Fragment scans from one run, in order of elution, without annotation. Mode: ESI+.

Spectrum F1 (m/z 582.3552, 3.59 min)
large [over 10%]: m/z 89.058 133.085 177.111 221.138 199.125 155.098 243.150 102.067 265.163 87.042
small [up to 10%]: m/z 222.141 134.090 131.070 441.272 579.827 580.326 178.115 232.129

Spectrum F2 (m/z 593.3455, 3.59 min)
large [over 10%]: m/z 133.083 89.058 177.114 210.116 188.104 593.343 589.814 590.320 166.090 124.079 199.122 221.134 591.371 144.074 254.139 590.764 232.126 590.860

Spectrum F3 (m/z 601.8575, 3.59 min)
large [over 10%]: m/z 601.855 133.084 89.058 593.847 254.141 593.344 599.388 177.111 210.115 593.295 599.227 590.863 144.075 591.371 305.152 594.358 591.871 135.102

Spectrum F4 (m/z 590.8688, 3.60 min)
large [over 10%]: m/z 589.313 133.084 89.058 221.140 177.112 232.128 210.115 144.077
small [up to 10%]: m/z 166.088 590.871 175.095 188.099 131.069 254.148 178.113 265.166 397.237 578.823

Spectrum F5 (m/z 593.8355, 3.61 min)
large [over 10%]: m/z 89.057 103.037 133.084 567.300 177.110 585.314 591.312 87.043 276.156 254.145 261.131 188.100 582.350 591.854 166.090 221.140 583.329 235.118

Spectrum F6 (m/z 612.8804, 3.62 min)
large [over 10%]: m/z 611.335 89.058 133.084 468.250 177.110 593.333 344.173 221.137 254.141 144.079
small [up to 10%]: m/z 343.161 469.251 175.092 345.172 593.278 594.355 180.100 359.164

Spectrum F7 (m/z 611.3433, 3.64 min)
large [over 10%]: m/z 611.335 468.247 89.057 593.335 344.173 133.083 177.110 103.038 594.332 608.846 469.249 87.041 343.163 235.122 180.102
small [up to 10%]: m/z 210.120 265.166 285.158

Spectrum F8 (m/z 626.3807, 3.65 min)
large [over 10%]: m/z 623.032 133.083 177.110 89.058 221.139 624.034 243.150 199.123
small [up to 10%]: m/z 87.042 155.097 265.165 103.037 393.969 623.338 309.183 615.360 623.870 624.375

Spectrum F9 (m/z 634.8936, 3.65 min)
large [over 10%]: m/z 633.334 89.058 133.084 166.090 177.108 221.139 188.104 265.163 144.078
small [up to 10%]: m/z 243.147 232.126 254.145 317.712 633.212 631.836 309.201 226.118 631.870

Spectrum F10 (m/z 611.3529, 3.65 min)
large [over 10%]: m/z 133.085 89.058 468.244 344.171 221.134 177.109 593.328 609.328 103.037 243.150 285.155 608.373 596.337 131.070 159.045 180.099 147.065 608.855

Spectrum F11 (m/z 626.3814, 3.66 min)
large [over 10%]: m/z 623.033 133.084 89.058 624.032 103.036 221.136 623.868 177.110
small [up to 10%]: m/z 199.125 217.106 541.009 243.148 155.098 289.942 80.054 246.921 622.021 624.377

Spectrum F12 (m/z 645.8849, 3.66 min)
large [over 10%]: m/z 89.058 133.085 645.890 177.111 637.368 628.327 643.411 643.910 265.162 502.246 637.874 175.096 360.138 222.137 243.152 644.347 298.160 644.027

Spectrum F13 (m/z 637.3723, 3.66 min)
large [over 10%]: m/z 133.084 177.110 89.058 633.836 634.355 144.076 166.087 103.037 221.137 254.144 634.893 80.053 635.394 232.124 276.154 113.061 117.072 134.089

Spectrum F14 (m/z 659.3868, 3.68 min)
large [over 10%]: m/z 133.083 89.058 177.111 655.857 656.344 188.100 221.141 656.915 232.127 657.426 655.373 265.163 166.086 210.115 87.042 657.332 144.079 320.182

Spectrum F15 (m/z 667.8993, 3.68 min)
large [over 10%]: m/z 133.085 89.057 665.424 659.390 177.112 648.282 656.903 657.402 254.139 659.900 560.355 660.355 665.330 665.922 338.715 142.062 232.125 505.293

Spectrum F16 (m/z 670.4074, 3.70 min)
large [over 10%]: m/z 89.058 133.084 177.110 221.135 199.126 667.897 668.407 155.098 659.385 309.190 265.163 243.154 87.043 667.419 103.038 175.096 667.368 219.120

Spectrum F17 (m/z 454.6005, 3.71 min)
large [over 10%]: m/z 133.083 177.109 144.077 124.084 102.064 89.056 166.085 188.100 155.104 309.194 221.137 199.125 277.098 211.115 447.101 126.967 156.101 276.168

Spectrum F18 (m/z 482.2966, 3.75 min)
large [over 10%]: m/z 89.058 133.083 177.111 221.135 199.124 144.076 146.095 80.053 166.086 102.065 124.082 210.115 103.036 134.087 188.102 175.088 168.116 305.159

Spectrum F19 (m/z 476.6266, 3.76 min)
large [over 10%]: m/z 89.058 133.084 124.079 177.110 155.098 199.125 173.077 102.066 103.038 80.057 166.092
small [up to 10%]: m/z 146.093 195.092 219.122 409.130 221.135 317.805 393.209

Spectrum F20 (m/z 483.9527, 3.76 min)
large [over 10%]: m/z 89.058 133.084 177.110 221.138 188.102 80.053 144.076 210.117 168.105 124.081 90.060 199.122 215.128 232.124 254.146
small [up to 10%]: m/z 349.186 265.164 321.128

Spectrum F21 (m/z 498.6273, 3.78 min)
large [over 10%]: m/z 133.085 89.058 177.110 102.068 124.080 188.102 155.095 80.055 199.121 144.075 276.157 134.087 87.042 496.601 166.087
small [up to 10%]: m/z 294.834 375.155 254.142

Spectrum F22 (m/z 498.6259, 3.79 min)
large [over 10%]: m/z 133.085 89.058 177.109 199.126 166.087 146.092 221.138 210.116 188.104 103.039 124.079 195.091 215.129 102.066 87.043 168.107 496.892 155.095

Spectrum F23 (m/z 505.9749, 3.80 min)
large [over 10%]: m/z 133.084 89.058 177.113 124.078 155.097 221.136 102.066 80.054 199.122 146.095 173.076 144.077 87.040 503.263 103.037
small [up to 10%]: m/z 235.794 265.164 190.116

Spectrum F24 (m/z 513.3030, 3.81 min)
large [over 10%]: m/z 133.085 177.111 89.057 188.102 511.283 232.129 155.096 166.088 144.074 199.128 168.106 210.114 124.078 211.121 103.037 221.138 254.148 102.069

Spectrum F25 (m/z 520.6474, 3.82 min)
large [over 10%]: m/z 133.084 89.058 177.111 155.098 199.125 124.077 221.138 102.066 87.041 243.152 144.076 131.067 166.090
small [up to 10%]: m/z 210.114 146.094 175.092 232.129 80.052

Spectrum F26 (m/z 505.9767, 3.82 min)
large [over 10%]: m/z 89.058 177.110 133.084 155.098 103.037 102.067 124.081 146.092 243.146 144.072 221.138 87.044 261.128 188.101 151.065 199.095
small [up to 10%]: m/z 250.134 228.124

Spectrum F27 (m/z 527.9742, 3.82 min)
large [over 10%]: m/z 133.084 89.058 221.139 177.111 526.292 188.101 166.090 102.067 144.075 265.163 168.108 232.130 155.098 117.089 80.053 146.093 210.115 195.089

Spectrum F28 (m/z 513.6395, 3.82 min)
large [over 10%]: m/z 89.058 177.112 133.084 102.066 124.079 103.037 199.129 134.087 155.098 511.280 90.063 144.073 511.610 221.145 254.151 125.094 243.144 215.125

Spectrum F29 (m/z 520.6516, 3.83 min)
large [over 10%]: m/z 133.084 89.058 177.110 155.099 102.065 199.124 221.137 124.079 80.053 146.093 87.040 166.090 173.078
small [up to 10%]: m/z 168.106 103.037 203.076 309.192 144.070

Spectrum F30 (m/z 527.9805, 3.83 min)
large [over 10%]: m/z 133.084 89.058 177.110 188.103 144.076 102.066 199.127 166.090 526.297 526.270 211.117 210.113 411.227 124.080 167.089 87.041 103.038 189.045

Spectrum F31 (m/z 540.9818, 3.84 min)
large [over 10%]: m/z 177.110 133.085 89.057 188.100 166.087 146.090 102.066 272.834 538.292 232.128 539.272 210.111 103.036 254.149 243.151 265.162 531.363 221.131

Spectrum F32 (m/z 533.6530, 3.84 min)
large [over 10%]: m/z 133.083 89.058 177.111 243.151 221.136 80.054 102.066 146.094 155.098 166.091 199.122 232.126 117.088 530.935 513.981 124.079 313.834 234.121

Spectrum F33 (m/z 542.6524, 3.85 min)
large [over 10%]: m/z 177.111 89.058 133.084 254.146 155.098 221.137 124.081 265.165 540.961 232.128 188.103 166.086 146.092 87.043 102.067 178.117 199.125 437.226

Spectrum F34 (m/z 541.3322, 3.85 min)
large [over 10%]: m/z 89.058 133.085 177.111 221.137 188.102 80.053 144.076 232.128 199.129 87.042 146.092 210.111 235.793 298.169 166.091 124.078
small [up to 10%]: m/z 113.058 513.242

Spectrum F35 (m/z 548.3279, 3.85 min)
large [over 10%]: m/z 133.083 89.057 87.044 177.111 166.088 188.098 243.150 199.123 232.121 174.074 155.104 196.095 221.135 124.084
small [up to 10%]: m/z 257.819 265.173 543.327 80.051

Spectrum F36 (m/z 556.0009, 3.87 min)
large [over 10%]: m/z 133.084 89.058 177.112 221.139 124.081 188.103 146.092 155.098 210.115 437.224 103.036 199.124 261.131 215.130 265.168 175.096 144.078 239.126

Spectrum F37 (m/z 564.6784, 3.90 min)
large [over 10%]: m/z 133.084 89.058 177.113 146.093 103.035 80.052 124.080 177.091 199.125 243.150 102.066 168.060 87.041 188.102 134.089
small [up to 10%]: m/z 161.122 221.134 504.735

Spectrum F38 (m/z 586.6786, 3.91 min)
large [over 10%]: m/z 133.084 89.058 177.112 188.101 144.076 146.091 584.994 243.152 124.080 155.100 265.166 232.128 117.092 80.053 178.115 210.120 300.190 578.357

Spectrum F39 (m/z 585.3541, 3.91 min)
large [over 10%]: m/z 177.109 133.084 89.058 265.170 188.102 124.079 144.077 102.066 199.125 276.154 579.678 309.187 221.136 232.129 463.244 582.300 131.069 126.082

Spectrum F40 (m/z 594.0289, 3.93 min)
large [over 10%]: m/z 89.058 133.083 177.110 155.096 102.067 199.124 221.140 117.090 243.152 124.079 87.042 591.316 210.115 178.116 131.069 146.090 168.105 190.117

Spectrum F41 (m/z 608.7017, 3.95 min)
large [over 10%]: m/z 89.058 133.084 177.111 168.101 155.098 102.066 199.122 124.080 221.139 144.077 146.094 180.096 606.001 303.136 232.131 243.155
small [up to 10%]: m/z 485.286 103.037

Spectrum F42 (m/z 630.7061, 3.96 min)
large [over 10%]: m/z 133.084 89.058 177.112 144.076 232.127 210.111 629.027 293.180 291.166 627.315 628.348 188.097 628.260 217.101 103.035 627.013 279.854 610.273

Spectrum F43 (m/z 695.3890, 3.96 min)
large [over 10%]: m/z 695.384 133.087
small [up to 10%]: m/z 177.106 349.202 480.168 657.092 632.162 427.222 693.369 166.087 230.117 583.136 181.161 474.087 551.316 582.835 646.970 363.131

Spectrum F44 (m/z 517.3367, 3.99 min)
large [over 10%]: m/z 128.069 517.338 470.326
small [up to 10%]: m/z 471.326 515.298 129.075 177.111 472.331 419.754 89.058 133.082 233.107 441.285 124.087 514.513 125.093 243.150 98.056

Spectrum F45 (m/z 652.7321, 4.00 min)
large [over 10%]: m/z 133.084 89.058 177.112 155.096 265.156 199.125 102.067 146.093 443.312 243.146 353.200 161.116 467.247 124.082 221.138 545.122 305.160 224.158

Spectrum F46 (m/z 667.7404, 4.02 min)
large [over 10%]: m/z 133.084 89.058 177.110 117.088 199.123 221.136 102.065 163.115 155.097 166.086 232.129 121.106 144.080 291.194 178.946 664.993 134.092 665.259

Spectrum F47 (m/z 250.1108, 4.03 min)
large [over 10%]: m/z 250.112 182.047 134.046 193.119 183.051
small [up to 10%]: m/z 224.139 227.011 109.050 131.040 184.030 166.131 165.021 175.071 194.049 221.121 157.014 136.927 167.085

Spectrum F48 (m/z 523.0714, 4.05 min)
large [over 10%]: m/z 89.058 133.084 124.078 221.139 87.044 146.094 102.069 199.127 166.091 116.077 168.109 177.109 269.142 103.042 157.044 249.181 406.039 219.776

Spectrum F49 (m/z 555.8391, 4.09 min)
large [over 10%]: m/z 133.084 89.058 102.066 177.112 221.136 124.077 144.075 146.092 166.092 199.124 525.290 155.098 210.112 554.297 226.818 357.168 264.164 161.112

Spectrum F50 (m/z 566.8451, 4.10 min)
large [over 10%]: m/z 133.083 177.109 124.078 102.064 146.091 168.105 155.095 210.120 89.057 254.140 565.307 292.930 248.170 166.088 335.697 121.098 221.137 500.001

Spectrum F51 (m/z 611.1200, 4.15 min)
large [over 10%]: m/z 180.100 89.057 305.184 177.111 133.083 155.101 87.042 188.103 124.080
small [up to 10%]: m/z 102.063 287.140 134.091 199.125 243.104 481.268 306.153 608.359 305.147

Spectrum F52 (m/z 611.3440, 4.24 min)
large [over 10%]: m/z 611.347 293.184 168.100 150.090 275.174 294.186 169.105 233.160 166.087 148.078 291.172 277.152 276.174
small [up to 10%]: m/z 273.152 372.261 180.106 152.065 594.346

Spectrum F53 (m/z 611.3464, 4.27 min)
large [over 10%]: m/z 293.185 611.348 168.098 150.090 275.174 294.185 177.111 305.185
small [up to 10%]: m/z 89.059 525.290 188.104 169.107 133.085 276.162 608.334 287.133 291.167 609.326

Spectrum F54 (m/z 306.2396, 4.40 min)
large [over 10%]: m/z 306.238
small [up to 10%]: m/z 80.046 304.670 148.931 178.923 146.103 183.065 168.148 113.055 123.035 123.115 214.212 279.051 223.149 288.081 203.136 161.008 227.140

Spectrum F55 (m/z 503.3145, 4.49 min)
large [over 10%]: m/z 503.311 383.188 458.368 389.005 444.305 446.819 312.220 155.096 216.200 175.116 195.110 463.376 253.259 454.349 133.084 153.081
small [up to 10%]: m/z 115.072 231.029

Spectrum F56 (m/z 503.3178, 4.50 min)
large [over 10%]: m/z 503.313 159.113 121.063 229.193 172.105 239.135 340.184 444.992 166.087 271.102 351.139 419.069 177.113 448.789 341.055 383.329
small [up to 10%]: m/z 156.072 161.121

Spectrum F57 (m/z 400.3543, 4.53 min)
large [over 10%]: m/z 398.342 400.356

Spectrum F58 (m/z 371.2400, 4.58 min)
large [over 10%]: m/z 371.240 276.135 168.939 135.118 274.918 340.262 362.141
small [up to 10%]: m/z 147.064 117.060 89.058 231.908 219.170 151.109 118.920 159.114 210.922 215.053 329.202

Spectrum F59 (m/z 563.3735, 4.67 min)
large [over 10%]: m/z 563.375
small [up to 10%]: m/z 561.352 469.331 187.150 423.322 155.088 498.962 253.109 451.313 425.210 480.819 241.122 459.263 389.144 181.097 542.254 347.690 446.810

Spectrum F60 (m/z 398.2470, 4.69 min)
large [over 10%]: m/z 142.024 376.999 367.002 307.977 301.242 335.121 226.270 356.946 326.081 185.024 376.183 243.956 226.970 292.994 296.932 331.883 337.187 396.238

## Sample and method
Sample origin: Homo sapiens
Instrument: maXis impact HD
Run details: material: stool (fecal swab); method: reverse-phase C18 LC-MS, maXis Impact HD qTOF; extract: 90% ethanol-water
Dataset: American Gut Phase 1 - Metabolomics
